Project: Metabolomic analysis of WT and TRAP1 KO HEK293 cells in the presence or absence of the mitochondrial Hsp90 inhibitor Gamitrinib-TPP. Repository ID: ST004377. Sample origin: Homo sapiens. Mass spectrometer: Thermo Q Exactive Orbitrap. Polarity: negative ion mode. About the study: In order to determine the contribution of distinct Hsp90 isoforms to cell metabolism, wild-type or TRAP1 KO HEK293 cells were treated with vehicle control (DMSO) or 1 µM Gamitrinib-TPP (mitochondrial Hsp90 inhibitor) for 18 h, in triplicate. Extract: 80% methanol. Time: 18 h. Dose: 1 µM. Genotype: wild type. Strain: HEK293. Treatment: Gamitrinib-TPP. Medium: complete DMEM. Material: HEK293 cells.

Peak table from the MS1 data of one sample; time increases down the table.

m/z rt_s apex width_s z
272.020 829 5.6e4 14 -
338.887 829 5.0e4 51 -
424.978 829 3.5e4 16 -
164.952 829 3.4e4 18 -
297.153 829 3.0e4 43 -
159.103 829 2.8e4 42 -
373.066 829 2.8e4 7 -
170.083 829 2.5e4 21 -
136.965 831 7.3e4 33 -
516.814 831 3.4e4 17 -
351.080 831 3.3e4 8 -
478.829 831 3.0e4 16 -
418.891 831 2.5e4 20 -
336.888 832 2.7e5 85 -
176.020 832 6.9e4 18 -
176.034 832 4.1e4 9 -
238.981 832 3.9e4 77 -
179.976 832 2.6e4 16 -
176.951 833 8.5e4 63 -
396.854 833 7.9e4 72 -
294.906 833 5.4e4 69 -
504.868 836 5.2e4 30 -
358.870 836 5.1e4 73 -
238.911 836 5.0e4 54 -
380.869 836 3.5e4 17 -
253.924 837 3.4e5 52 -
426.890 837 2.2e5 43 1
176.944 837 2.1e5 64 -
390.869 837 2.0e5 44 1
254.921 837 2.0e5 52 -
313.891 837 1.6e5 44 -
349.978 837 1.1e5 17 -
372.858 837 8.2e4 43 -
314.888 837 7.9e4 29 -
409.879 837 5.3e4 55 -
257.985 837 3.6e4 12 -
276.950 837 2.8e4 14 -
175.947 838 2.8e5 64 -
235.914 838 1.5e5 55 1
369.977 838 1.5e5 18 -
307.151 838 1.2e5 27 -
429.944 838 5.5e4 17 -
124.007 838 4.7e4 55 -
248.974 838 3.7e4 30 -
427.955 838 3.6e4 16 -
261.073 838 3.5e4 12 -
164.036 838 3.2e4 29 -
199.947 838 2.8e4 16 -
293.982 840 3.9e4 12 -
410.879 840 2.8e4 17 -
236.911 841 9.9e4 42 -
270.935 842 1.6e5 51 -
190.036 842 1.4e5 16 -
202.072 842 9.3e4 18 -
332.899 842 9.2e4 34 -
195.992 842 4.4e4 33 -
124.052 842 3.4e4 24 -
158.082 844 1.2e5 31 -
119.039 844 2.8e4 31 -
709.132 845 1.6e5 13 1
731.114 845 1.1e5 14 1
317.099 845 8.4e4 13 -
677.100 845 4.2e4 13 -
851.081 845 3.4e4 9 -
775.080 845 2.9e4 14 -
167.046 845 2.6e4 26 -
306.067 846 1.8e5 13 2
228.052 846 1.1e5 18 -
655.115 846 1.0e5 16 1
753.099 846 6.8e4 14 -
342.929 848 5.8e4 25 -
263.963 848 4.4e4 20 -
118.999 848 4.2e4 29 -
325.072 848 3.3e4 10 -
95.976 849 1.6e5 69 -
418.918 849 1.1e5 20 -
287.963 849 9.3e4 16 -
232.953 849 6.2e4 17 -
166.975 849 5.4e4 21 -
261.008 849 4.9e4 18 -
206.031 849 4.8e4 16 -
402.896 849 3.5e4 17 -
649.107 849 3.1e4 7 -
288.960 850 3.2e5 17 -
366.937 850 2.9e5 16 -
154.975 850 2.0e5 17 -
282.964 850 1.3e5 18 -
110.940 850 3.4e4 55 -
491.050 850 2.6e4 9 -
244.953 851 2.8e5 18 -
444.915 851 8.2e4 17 -
358.952 851 6.4e4 20 -
304.945 851 6.2e4 20 -
302.011 851 6.2e4 16 -
436.929 851 5.3e4 22 -
306.908 851 4.6e4 14 -
370.979 851 4.6e4 16 -
149.009 851 3.7e4 17 -
332.021 853 1.2e5 16 -
269.942 853 9.9e4 60 -
324.919 853 8.2e4 18 -
365.941 853 7.1e4 17 -
184.979 853 5.7e4 7 -
304.919 853 4.4e4 13 -
248.024 853 4.1e4 42 -
264.960 853 3.9e4 18 -
350.910 853 3.8e4 38 -
227.941 853 3.4e4 10 -
216.958 853 2.9e4 14 -
190.015 853 2.7e4 31 -
276.895 854 1.1e5 75 -
138.980 854 5.8e4 37 -
538.110 854 4.7e4 14 -
203.056 854 3.1e4 24 -
367.937 854 3.0e4 12 -
139.999 854 3.0e4 106 -
418.891 854 2.6e4 21 -
310.930 854 2.6e4 9 -
206.968 855 9.4e4 21 -
330.050 855 3.8e4 16 -
626.131 855 3.6e4 8 -
165.041 855 3.3e4 95 -
516.813 855 2.7e4 16 -
364.961 857 5.0e4 37 -
326.927 857 4.5e4 13 -
219.563 858 2.0e5 14 2
131.046 858 5.8e4 17 -
321.076 858 3.9e4 29 -
305.024 858 3.1e4 34 -
155.035 858 3.0e4 67 -
118.970 858 3.0e4 14 -
152.002 858 2.7e4 13 -
444.020 859 4.2e4 13 -
408.892 859 2.9e4 33 -
459.066 859 2.8e4 9 -
461.028 861 3.2e5 14 1
588.078 861 9.7e4 13 -
303.070 861 6.7e4 10 -
423.043 861 6.1e4 14 -
380.935 861 5.3e4 52 -
136.008 861 4.6e4 30 -
320.914 861 4.4e4 59 -
339.200 861 3.7e4 60 -
479.038 861 3.4e4 12 -
283.029 861 2.8e4 25 -
478.829 861 2.7e4 10 -
111.031 861 2.5e4 70 -
325.065 862 1.5e5 13 -
400.067 862 6.2e4 14 -
100.986 862 3.8e4 339 -
209.030 862 3.8e4 35 -
370.869 862 3.7e4 30 -
200.955 862 3.4e4 43 -
139.938 862 3.3e4 18 -
318.095 862 3.1e4 16 -
337.899 862 2.6e4 13 -
467.047 862 2.5e4 5 -
443.017 863 2.9e5 14 -
298.932 863 1.8e5 76 -
607.178 863 1.8e5 10 1
539.005 863 4.7e4 12 -
502.984 863 3.6e4 10 -
75.773 863 3.5e4 9 -
246.981 863 3.3e4 37 -
292.946 863 3.1e4 21 -
138.988 863 2.8e4 33 -
218.941 863 2.6e4 18 -
210.932 865 9.6e4 26 -
162.956 865 9.1e4 18 -
445.025 865 5.0e4 13 -
286.912 865 3.0e4 13 -
335.902 865 2.6e4 28 -
156.013 865 2.6e4 41 -
208.935 866 2.3e5 34 -
258.921 866 2.9e4 28 -
182.046 866 2.8e4 32 -
179.976 866 2.7e4 13 -
232.925 867 1.2e5 37 -
316.888 867 3.8e4 18 -
164.957 867 3.0e4 14 -
135.045 869 1.5e5 283 -
282.958 869 1.1e5 21 -
243.062 869 4.4e4 13 -
233.979 869 3.7e4 47 -
278.932 869 3.5e4 35 -
334.928 869 3.1e4 26 -
480.829 869 3.0e4 17 -
236.993 869 2.7e4 36 -
256.950 870 5.6e4 52 -
184.938 870 4.2e4 51 -
276.950 870 2.7e4 28 -
262.953 871 2.0e5 12 -
340.931 871 7.2e4 9 -
283.055 871 5.0e4 14 -
271.057 871 3.8e4 11 -
141.011 871 3.5e4 60 -
380.869 871 3.4e4 22 -
289.068 872 1.4e5 9 -
471.066 872 1.3e5 9 -
353.005 872 3.9e4 11 -
